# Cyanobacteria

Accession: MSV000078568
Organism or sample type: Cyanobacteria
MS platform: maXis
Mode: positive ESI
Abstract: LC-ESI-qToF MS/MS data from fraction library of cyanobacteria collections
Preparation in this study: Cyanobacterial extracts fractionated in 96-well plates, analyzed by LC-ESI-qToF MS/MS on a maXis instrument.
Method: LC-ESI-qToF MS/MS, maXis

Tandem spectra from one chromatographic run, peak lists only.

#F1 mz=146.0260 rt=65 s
m/z (Th)	Abundance
116.003	1000
106.999	468
105.980	319
114.983	307
123.990	263
97.992	249
125.007	183
116.907	174
127.010	138
108.996	123
133.982	102
102.947	94
100.113	93
106.966	93
124.988	93
134.979	93
104.982	91
134.917	91

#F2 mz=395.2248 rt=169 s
m/z (Th)	Abundance
393.149	1000
319.116	982
293.095	930
153.050	795
320.119	777
248.099	695
377.157	563
351.139	524
209.069	411
218.064	367
317.022	345
289.101	336
250.105	323
247.090	314
303.114	306
221.072	284
349.122	271
277.099	266

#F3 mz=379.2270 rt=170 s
m/z (Th)	Abundance
377.155	1000
333.128	188
223.097	180
205.078	148
261.103	147
305.127	118
335.136	114
160.990	106
361.164	100
317.170	93
264.052	89
363.174	86
257.081	83
260.099	82
273.028	81
303.118	81
315.053	81
150.039	79

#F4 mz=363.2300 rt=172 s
m/z (Th)	Abundance
361.161	1000
277.074	205
264.230	199
269.073	199
265.053	195
271.064	195
156.056	181
299.322	181
199.033	178
277.114	178
293.125	178
304.134	178
257.142	175
312.986	175
344.198	175
263.118	171
239.103	168
254.052	168

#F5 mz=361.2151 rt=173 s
m/z (Th)	Abundance
359.145	1000
317.172	947
315.127	713
155.105	627
179.042	627
194.888	627
196.073	596
165.081	574
236.099	574
295.095	574
275.869	564
293.047	553
209.088	532
215.105	532
171.041	521
168.983	511
127.000	500
205.078	500

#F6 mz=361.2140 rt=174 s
m/z (Th)	Abundance
359.109	1000
359.144	905
223.130	705
209.074	572
219.093	572
221.113	562
345.171	562
133.059	505
141.069	495
149.094	495
152.983	495
312.131	495
325.215	495
267.160	486
135.043	476
151.113	476
189.094	476
212.051	476

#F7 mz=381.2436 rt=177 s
m/z (Th)	Abundance
379.172	1000
335.144	834
333.131	190
337.161	157
323.147	143
336.151	122
363.177	121
205.083	116
249.107	100
179.071	98
361.163	95
153.051	84
193.082	82
223.095	75
194.083	74
167.065	67
288.127	65
277.099	60

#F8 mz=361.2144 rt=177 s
m/z (Th)	Abundance
359.142	1000
193.117	908
135.077	767
257.113	564
289.175	564
145.100	546
245.114	405
260.980	393
226.128	380
225.112	374
151.077	356
300.902	356
173.104	343
345.907	343
152.047	337
352.669	337
266.114	331
320.945	325

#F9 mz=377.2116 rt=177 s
m/z (Th)	Abundance
335.149	1000
359.143	541
277.096	515
333.132	470
375.179	437
166.057	332
331.118	306
195.034	299
179.067	291
321.134	272
345.128	269
189.048	265
317.173	261
362.166	261
375.139	257
211.061	246
363.178	246
237.104	239

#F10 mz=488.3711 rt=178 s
m/z (Th)	Abundance
470.280	1000
325.158	670
413.262	613
169.066	547
430.303	547
461.473	547
293.818	519
313.106	519
369.172	509
275.883	500
368.102	500
485.181	500
378.182	491
225.013	481
252.909	481
206.993	471
235.122	471
265.047	471

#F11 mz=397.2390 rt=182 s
m/z (Th)	Abundance
395.237	1000
303.119	325
247.094	303
395.167	276
179.065	174
351.142	143
278.107	139
153.050	137
221.109	120
349.127	110
265.102	108
363.180	106
253.104	102
291.117	98
191.066	95
277.102	92
210.166	81
165.052	79

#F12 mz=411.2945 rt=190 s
m/z (Th)	Abundance
409.218	1000
365.191	272
366.192	95
223.096	93
393.228	92
223.131	73
219.096	52
335.181	42
391.213	41
153.050	41
333.096	41
193.081	37
392.220	35
321.165	34
221.075	33
318.177	32
249.142	31

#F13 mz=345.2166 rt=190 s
m/z (Th)	Abundance
240.230	1000
343.155	429
263.119	408
207.082	394
107.066	388
301.182	388
310.675	388
196.021	374
265.145	367
304.267	360
181.118	354
273.130	354
165.932	347
222.100	347
223.068	347
271.138	347
306.671	347
103.052	340

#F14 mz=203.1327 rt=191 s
m/z (Th)	Abundance
162.969	1000
191.083	692
192.073	568
167.051	558
185.012	519
197.051	500
200.091	500
154.064	481
180.984	471
148.044	462
172.082	462
160.040	452
109.101	442
103.054	433
102.927	423
159.034	423
188.977	414
178.985	404

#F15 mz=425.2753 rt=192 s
m/z (Th)	Abundance
247.130	1000
379.170	843
223.129	815
237.070	641
199.063	446
193.076	424
335.178	424
324.195	419
408.206	419
322.177	413
345.169	408
161.059	397
249.140	391
321.168	391
204.106	386
248.134	386
381.184	386
288.166	381

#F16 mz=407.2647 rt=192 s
m/z (Th)	Abundance
365.191	1000
391.207	961
363.169	757
223.093	740
277.133	481
203.103	475
337.241	458
249.145	453
223.126	431
331.151	392
335.183	370
317.178	365
207.071	343
253.136	343
336.920	337
236.108	332
357.237	332
366.181	321

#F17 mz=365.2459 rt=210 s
m/z (Th)	Abundance
363.176	1000
319.148	699
317.135	657
205.083	501
263.123	437
290.146	332
247.128	316
261.109	287
195.096	276
245.112	276
165.049	250
289.142	244
349.199	222
303.155	198
223.092	196
277.100	195
320.156	177
147.037	167

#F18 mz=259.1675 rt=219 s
m/z (Th)	Abundance
181.124	1000
213.120	901
174.137	741
105.066	728
185.099	716
103.076	679
222.106	679
145.102	642
252.950	642
156.088	630
217.131	630
109.036	605
141.025	580
107.081	568
127.113	568
149.058	568
159.115	568
168.043	568

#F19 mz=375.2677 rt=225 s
m/z (Th)	Abundance
333.106	1000
335.146	928
373.194	904
261.121	831
173.101	699
111.025	662
159.949	662
159.034	638
131.086	614
287.200	614
322.283	614
171.080	590
103.056	578
217.083	578
303.139	578
101.025	566
161.134	566
181.078	566

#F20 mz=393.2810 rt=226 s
m/z (Th)	Abundance
347.178	1000
375.208	896
207.097	530
235.130	526
391.200	504
249.139	418
376.213	354
331.211	347
205.082	336
95.053	287
305.136	287
315.189	287
377.228	287
348.182	276
391.160	276
149.022	272
349.205	269
194.124	265

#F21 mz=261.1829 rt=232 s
m/z (Th)	Abundance
259.124	1000
117.070	872
119.085	861
243.134	744
168.082	691
182.027	638
215.100	627
191.080	606
184.023	574
217.119	574
134.986	564
141.072	564
151.038	564
162.974	553
167.054	553
118.077	542
201.888	521
215.140	521

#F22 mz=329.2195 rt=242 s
m/z (Th)	Abundance
311.160	1000
327.159	869
233.111	750
227.105	703
213.111	691
113.027	667
135.054	667
161.061	667
287.164	643
197.146	631
201.157	631
290.211	631
162.111	607
182.071	607
193.082	595
216.838	595
194.933	583
265.120	583

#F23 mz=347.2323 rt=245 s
m/z (Th)	Abundance
301.138	1000
345.165	701
299.119	462
220.106	346
332.198	299
259.090	288
164.079	254
205.083	252
260.136	241
229.117	215
179.064	211
231.134	200
232.105	194
245.153	183
261.108	163
302.141	155
245.110	148
221.113	127

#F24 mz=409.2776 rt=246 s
m/z (Th)	Abundance
235.129	1000
295.149	876
223.127	292
279.153	255
375.213	248
393.224	214
236.129	168
250.147	166
280.163	166
207.098	164
365.186	156
193.079	152
407.199	150
376.211	142
363.172	136
201.089	134
347.182	134
296.153	124

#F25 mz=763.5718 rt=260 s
m/z (Th)	Abundance
393.225	1000
394.224	267
391.209	214
347.183	212
291.153	171
223.130	157
365.193	157
425.138	127
377.233	116
425.213	116
235.129	115
395.230	110
318.180	108
366.196	102
205.076	98
345.160	98
363.178	93
147.039	86

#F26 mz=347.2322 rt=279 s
m/z (Th)	Abundance
345.167	1000
259.093	933
151.089	767
261.108	692
204.108	684
345.224	677
218.088	489
225.142	466
268.144	413
193.079	406
225.076	383
247.091	383
255.025	383
260.106	383
208.025	376
227.099	376
302.901	376
205.153	368

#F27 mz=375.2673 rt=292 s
m/z (Th)	Abundance
235.127	1000
291.156	478
288.166	307
236.138	236
234.157	216
359.219	206
292.157	179
331.190	158
290.182	154
226.179	142
189.087	131
301.174	122
360.227	119
110.032	118
187.075	112
223.129	111
305.171	107
302.182	106

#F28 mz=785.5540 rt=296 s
m/z (Th)	Abundance
415.206	1000
417.223	235
419.241	173
235.129	153
192.074	129
393.227	118
356.124	111
175.018	94
571.266	93
203.089	85
239.009	85
289.171	85
190.953	83
384.663	83
335.158	82
219.110	80
416.211	80
421.997	80

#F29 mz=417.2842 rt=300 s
m/z (Th)	Abundance
219.098	1000
245.112	170
220.099	145
235.092	101
371.184	89
235.127	86
313.179	82
143.081	79
199.067	77
241.080	73
133.057	55
214.109	51
253.128	51
315.170	51
153.052	49
193.083	49
249.198	49
323.152	48

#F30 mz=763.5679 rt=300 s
m/z (Th)	Abundance
393.223	1000
235.129	406
394.226	166
347.181	137
236.133	68
359.217	40
205.082	36
395.229	35
